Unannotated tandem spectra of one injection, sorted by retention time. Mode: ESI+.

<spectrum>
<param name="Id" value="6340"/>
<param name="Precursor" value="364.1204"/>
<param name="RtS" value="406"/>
<mz>124.0422 140.0184 142.0276 143.0325 170.0331 186.0262 243.0485 244.0638</mz>
<intensity>250 250 250 999 250 250 250 250</intensity>
</spectrum>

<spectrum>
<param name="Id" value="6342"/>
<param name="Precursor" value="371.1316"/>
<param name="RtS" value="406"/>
<mz>73.0495 101.0574 129.0562 136.0578 169.1309 171.0020 172.0031 175.1206 215.9706</mz>
<intensity>999 500 999 500 500 500 500 500 500</intensity>
</spectrum>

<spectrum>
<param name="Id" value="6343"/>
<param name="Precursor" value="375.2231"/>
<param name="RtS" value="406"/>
<mz>70.0648 201.1166 229.1299 260.1872</mz>
<intensity>999 999 999 999</intensity>
</spectrum>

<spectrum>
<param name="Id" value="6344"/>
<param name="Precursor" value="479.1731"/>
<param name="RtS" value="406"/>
<mz>171.0755 328.1731 381.0605 381.0906 479.1679</mz>
<intensity>400 200 200 999 999</intensity>
</spectrum>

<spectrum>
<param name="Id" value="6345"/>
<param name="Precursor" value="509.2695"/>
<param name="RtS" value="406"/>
<mz>170.0881 281.1237 341.1830 422.1967 509.2636 509.2763</mz>
<intensity>333 666 333 333 999 999</intensity>
</spectrum>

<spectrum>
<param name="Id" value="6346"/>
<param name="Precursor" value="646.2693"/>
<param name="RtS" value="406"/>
<mz>435.7062 582.0656 628.2826 646.2674</mz>
<intensity>500 500 500 999</intensity>
</spectrum>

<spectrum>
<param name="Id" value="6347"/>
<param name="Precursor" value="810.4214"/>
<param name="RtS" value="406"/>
<mz>463.1005 740.4036</mz>
<intensity>999 999</intensity>
</spectrum>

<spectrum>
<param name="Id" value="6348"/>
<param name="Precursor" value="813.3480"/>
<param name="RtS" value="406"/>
<mz>810.3928</mz>
<intensity>999</intensity>
</spectrum>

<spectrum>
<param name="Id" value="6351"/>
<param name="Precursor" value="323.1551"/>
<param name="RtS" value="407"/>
<mz>86.0910 96.0469 138.0483 166.0710 267.1348 323.1569</mz>
<intensity>333 333 333 999 666 666</intensity>
</spectrum>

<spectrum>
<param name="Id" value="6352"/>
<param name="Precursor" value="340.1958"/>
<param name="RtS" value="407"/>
<mz>138.0549 178.1028 193.0992 239.1275 281.1330</mz>
<intensity>250 250 250 250 999</intensity>
</spectrum>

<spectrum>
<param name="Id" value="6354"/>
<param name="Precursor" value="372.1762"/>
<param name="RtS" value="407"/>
<mz>104.1059 117.0690 184.0648 267.0039 336.2277</mz>
<intensity>999 500 500 500 500</intensity>
</spectrum>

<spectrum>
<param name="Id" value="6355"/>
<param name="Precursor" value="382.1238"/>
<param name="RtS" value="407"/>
<mz>136.0414 138.0466 138.0598 182.0818 249.0392 267.0430 329.1435 364.1114</mz>
<intensity>999 999 999 999 999 999 999 999</intensity>
</spectrum>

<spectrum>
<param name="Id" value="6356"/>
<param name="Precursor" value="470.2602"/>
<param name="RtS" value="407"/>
<mz>84.0793 213.1280 341.2373</mz>
<intensity>500 999 500</intensity>
</spectrum>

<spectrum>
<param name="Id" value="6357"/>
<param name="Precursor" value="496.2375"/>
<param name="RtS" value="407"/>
<mz>359.2502 381.1590 381.1809 381.2029 399.1579 399.1888</mz>
<intensity>500 500 999 500 500 500</intensity>
</spectrum>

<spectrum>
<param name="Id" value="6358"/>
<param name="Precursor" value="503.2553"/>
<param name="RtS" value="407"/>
<mz>405.0160 485.2125 503.2497</mz>
<intensity>333 333 999</intensity>
</spectrum>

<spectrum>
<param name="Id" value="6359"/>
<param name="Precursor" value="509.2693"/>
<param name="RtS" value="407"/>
<mz>124.0828 126.0535 170.0825 299.1400 341.1906</mz>
<intensity>500 500 500 999 500</intensity>
</spectrum>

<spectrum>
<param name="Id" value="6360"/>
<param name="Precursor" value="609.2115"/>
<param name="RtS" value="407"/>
<mz>70.0648 388.1094 447.1314 508.1445 582.2551 609.2186</mz>
<intensity>40 40 40 40 40 999</intensity>
</spectrum>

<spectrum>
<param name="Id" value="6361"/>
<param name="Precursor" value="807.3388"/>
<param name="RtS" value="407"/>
<mz>702.3510 702.6825 807.3389</mz>
<intensity>66 197 999</intensity>
</spectrum>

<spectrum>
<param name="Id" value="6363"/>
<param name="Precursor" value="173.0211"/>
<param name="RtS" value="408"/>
<mz>98.9803</mz>
<intensity>999</intensity>
</spectrum>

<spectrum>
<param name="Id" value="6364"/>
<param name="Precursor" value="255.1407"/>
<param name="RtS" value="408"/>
<mz>70.0648 83.0555 85.0303 110.0674 123.0566 124.0875</mz>
<intensity>999 333 333 333 999 666</intensity>
</spectrum>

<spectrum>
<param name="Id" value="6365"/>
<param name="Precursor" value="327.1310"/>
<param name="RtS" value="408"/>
<mz>84.0407 98.9803 98.9915 110.0674 151.0972 221.1119 222.0804</mz>
<intensity>250 999 999 749 250 250 250</intensity>
</spectrum>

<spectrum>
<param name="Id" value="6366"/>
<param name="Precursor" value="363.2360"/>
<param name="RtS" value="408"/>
<mz>72.0786 85.0679 85.0783 143.0744 151.0990 156.1585 292.1525</mz>
<intensity>333 333 333 333 666 999 333</intensity>
</spectrum>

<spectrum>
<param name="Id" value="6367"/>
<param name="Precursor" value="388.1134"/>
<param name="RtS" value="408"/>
<mz>84.0755 89.0616 101.0602 111.0381 129.0498 129.0610 137.0677 143.1148 176.0701 184.0686 185.0709 213.0788 238.1290 255.1076 259.0572 259.0753 317.1978 343.0776</mz>
<intensity>200 400 200 200 400 599 200 200 200 999 400 200 200 200 200 200 200 200</intensity>
</spectrum>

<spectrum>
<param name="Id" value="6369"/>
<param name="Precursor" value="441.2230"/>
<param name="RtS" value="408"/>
<mz>110.0674 136.0594 156.0760 169.1327 175.1056 227.1114 249.0902 267.1210 284.1427 312.1724 423.2018 424.1795</mz>
<intensity>500 999 500 500 500 500 500 500 500 500 500 500</intensity>
</spectrum>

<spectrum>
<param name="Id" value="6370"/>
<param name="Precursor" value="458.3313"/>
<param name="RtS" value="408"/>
<mz>110.0718 185.1818 343.1765 353.0501 458.3315</mz>
<intensity>500 500 500 500 999</intensity>
</spectrum>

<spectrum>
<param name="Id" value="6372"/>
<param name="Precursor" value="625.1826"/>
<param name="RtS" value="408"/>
<mz>582.2788</mz>
<intensity>999</intensity>
</spectrum>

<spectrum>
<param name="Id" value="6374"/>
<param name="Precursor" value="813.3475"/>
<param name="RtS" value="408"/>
<mz>635.0809 811.1926</mz>
<intensity>500 999</intensity>
</spectrum>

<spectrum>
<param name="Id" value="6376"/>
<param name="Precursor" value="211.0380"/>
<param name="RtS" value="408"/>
<mz>58.0281 59.0549 85.0433 99.0572 113.0356 129.9933 131.0433</mz>
<intensity>177 177 999 177 177 177 177</intensity>
</spectrum>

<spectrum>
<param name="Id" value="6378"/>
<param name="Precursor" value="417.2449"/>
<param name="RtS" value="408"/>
<mz>46.0633 70.0624 141.0946 175.1112 175.1223 203.1402 203.1543 215.1432 247.9825 271.1738 288.1933 399.2281 400.2339 417.2476</mz>
<intensity>250 250 250 250 500 250 250 250 250 250 500 250 250 999</intensity>
</spectrum>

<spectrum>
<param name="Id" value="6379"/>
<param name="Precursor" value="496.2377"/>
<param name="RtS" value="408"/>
<mz>70.0624 271.0813 399.1691 399.1888</mz>
<intensity>500 500 999 999</intensity>
</spectrum>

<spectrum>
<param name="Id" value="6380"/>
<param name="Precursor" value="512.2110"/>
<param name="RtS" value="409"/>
<mz>327.2088 397.2287 512.2040</mz>
<intensity>666 333 999</intensity>
</spectrum>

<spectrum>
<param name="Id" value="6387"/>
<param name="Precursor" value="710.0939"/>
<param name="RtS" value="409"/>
<mz>137.0660 137.0759 250.0959 341.0426 341.0815 363.0342 363.0663 381.0410 392.0253 392.0559 443.9754 461.0099 471.9876 497.1119 514.0375 514.0662 543.9990 557.0023 557.0388 557.9943 575.0247 575.0618 649.1137 649.1352 693.0309 693.0568 693.1086 710.0886</mz>
<intensity>130 98 98 65 33 279 33 98 98 98 65 65 33 33 33 33 33 65 65 65 65 98 130 98 65 130 65 999</intensity>
</spectrum>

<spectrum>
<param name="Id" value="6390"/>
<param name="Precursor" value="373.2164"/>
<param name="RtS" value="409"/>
<mz>136.0578 136.9263 144.0662 155.0788 175.1168 197.0974 241.1266 251.1549 268.9893</mz>
<intensity>999 500 500 500 500 500 999 500 500</intensity>
</spectrum>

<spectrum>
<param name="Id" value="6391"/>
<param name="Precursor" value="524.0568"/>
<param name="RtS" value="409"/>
<mz>70.0624 136.0627</mz>
<intensity>500 999</intensity>
</spectrum>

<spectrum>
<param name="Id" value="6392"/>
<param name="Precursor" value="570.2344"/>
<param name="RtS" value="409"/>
<mz>70.0671 133.0796 371.2303</mz>
<intensity>999 999 999</intensity>
</spectrum>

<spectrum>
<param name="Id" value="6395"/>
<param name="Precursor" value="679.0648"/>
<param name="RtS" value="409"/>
<mz>350.0072 350.0361 514.0410 543.9861 544.0222 581.0861 649.0925 649.1248 649.1390 679.0707</mz>
<intensity>999 500 250 500 500 250 500 500 250 749</intensity>
</spectrum>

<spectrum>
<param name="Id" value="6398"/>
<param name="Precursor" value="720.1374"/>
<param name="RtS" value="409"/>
<mz>250.0894 518.0183 628.3564 671.0713 671.0968 671.1332 688.0978 688.1346 688.1788</mz>
<intensity>154 154 154 307 461 307 999 765 154</intensity>
</spectrum>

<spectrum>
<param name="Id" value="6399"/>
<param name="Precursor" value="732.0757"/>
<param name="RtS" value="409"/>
<mz>732.0571 732.1635 732.2244 732.3118 732.3499 732.3803 732.4145 732.4601</mz>
<intensity>999 64 64 128 192 128 128 64</intensity>
</spectrum>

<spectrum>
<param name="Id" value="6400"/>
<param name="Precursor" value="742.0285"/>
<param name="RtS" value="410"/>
<mz>363.0183 613.3046 693.0497 710.0477 710.0776 732.0494 742.0217</mz>
<intensity>59 59 59 177 999 59 178</intensity>
</spectrum>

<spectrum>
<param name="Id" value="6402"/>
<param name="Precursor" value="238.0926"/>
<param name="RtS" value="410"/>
<mz>46.0700 60.0483 73.0278 106.0447 130.0575</mz>
<intensity>500 999 500 500 500</intensity>
</spectrum>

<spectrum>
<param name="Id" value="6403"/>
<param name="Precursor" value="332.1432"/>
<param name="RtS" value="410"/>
<mz>70.0707 123.0504 136.0512 217.1058</mz>
<intensity>999 500 500 500</intensity>
</spectrum>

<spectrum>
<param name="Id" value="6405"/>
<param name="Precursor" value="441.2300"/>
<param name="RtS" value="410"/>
<mz>70.0601 116.0662 144.0679 169.1327 175.1206 197.1289 209.0855 227.1030 313.1092 326.1523 326.1803 352.0291 424.1768</mz>
<intensity>250 250 250 250 250 500 250 999 250 500 250 250 250</intensity>
</spectrum>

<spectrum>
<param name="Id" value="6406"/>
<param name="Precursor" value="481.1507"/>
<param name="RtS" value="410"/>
<mz>233.1334 300.0474 332.2228 361.1039 419.0179 420.0684 437.1035 437.1241 437.1476 481.1539</mz>
<intensity>333 333 333 333 333 333 666 666 999 666</intensity>
</spectrum>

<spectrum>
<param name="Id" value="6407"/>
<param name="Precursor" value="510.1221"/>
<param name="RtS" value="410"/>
<mz>136.0676 466.1991</mz>
<intensity>999 500</intensity>
</spectrum>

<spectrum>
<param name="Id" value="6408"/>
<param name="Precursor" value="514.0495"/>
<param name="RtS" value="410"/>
<mz>294.1014 320.0348</mz>
<intensity>999 999</intensity>
</spectrum>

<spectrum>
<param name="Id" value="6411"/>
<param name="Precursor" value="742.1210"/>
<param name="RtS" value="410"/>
<mz>70.0624 363.0317 693.0424 710.1113</mz>
<intensity>72 144 72 999</intensity>
</spectrum>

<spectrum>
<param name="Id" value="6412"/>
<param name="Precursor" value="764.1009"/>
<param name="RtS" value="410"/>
<mz>718.1475 732.0533 764.0940</mz>
<intensity>134 134 999</intensity>
</spectrum>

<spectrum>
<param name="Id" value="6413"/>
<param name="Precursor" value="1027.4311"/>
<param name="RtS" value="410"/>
<mz>1026.9600 1027.0231 1027.1671 1027.2031 1027.3068 1027.4014 1027.4779 1027.5590 1027.5905 1027.6761 1027.8969</mz>
<intensity>72 72 145 72 145 999 904 690 145 72 145</intensity>
</spectrum>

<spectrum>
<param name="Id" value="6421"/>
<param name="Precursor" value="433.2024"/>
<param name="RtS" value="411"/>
<mz>126.0472 126.0567 175.1205 186.1219 221.0701 221.0847 241.0851 273.1258 318.0969 433.1989</mz>
<intensity>250 250 250 250 250 500 250 250 250 999</intensity>
</spectrum>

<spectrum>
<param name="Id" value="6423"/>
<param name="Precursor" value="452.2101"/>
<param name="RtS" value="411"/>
<mz>89.0576 175.1149 226.1257 227.0648 325.1405 337.1457 337.1586 337.1715 355.1312 355.1523 434.1704 452.2061</mz>
<intensity>231 116 116 231 116 462 578 116 347 575 116 999</intensity>
</spectrum>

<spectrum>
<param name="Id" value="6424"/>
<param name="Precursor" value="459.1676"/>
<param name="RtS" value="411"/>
<mz>110.0674 123.0426 123.0535 143.0325 156.0655 226.0665 239.0580 243.0900 269.0745 339.1043 339.1224 339.1406 354.0410 358.1192 397.1419 397.1728 415.1578 441.1435 441.1700 442.1416 442.2450 459.1624</mz>
<intensity>82 247 82 82 165 165 82 247 82 82 165 165 82 82 82 165 165 82 82 82 82 999</intensity>
</spectrum>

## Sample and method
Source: Homo sapiens
Acquired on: ABI Sciex 6600 TripleTOF
Sample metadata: strain: PLC/PRF/5 (PLC) hepatocellular carcinoma cell line; genotype: circLARP2 knockout; material: Cultured cells; chromatography: HILIC; ACQUITY UPLC BEH Amide (100 x 2.1mm,1.7um)
Study: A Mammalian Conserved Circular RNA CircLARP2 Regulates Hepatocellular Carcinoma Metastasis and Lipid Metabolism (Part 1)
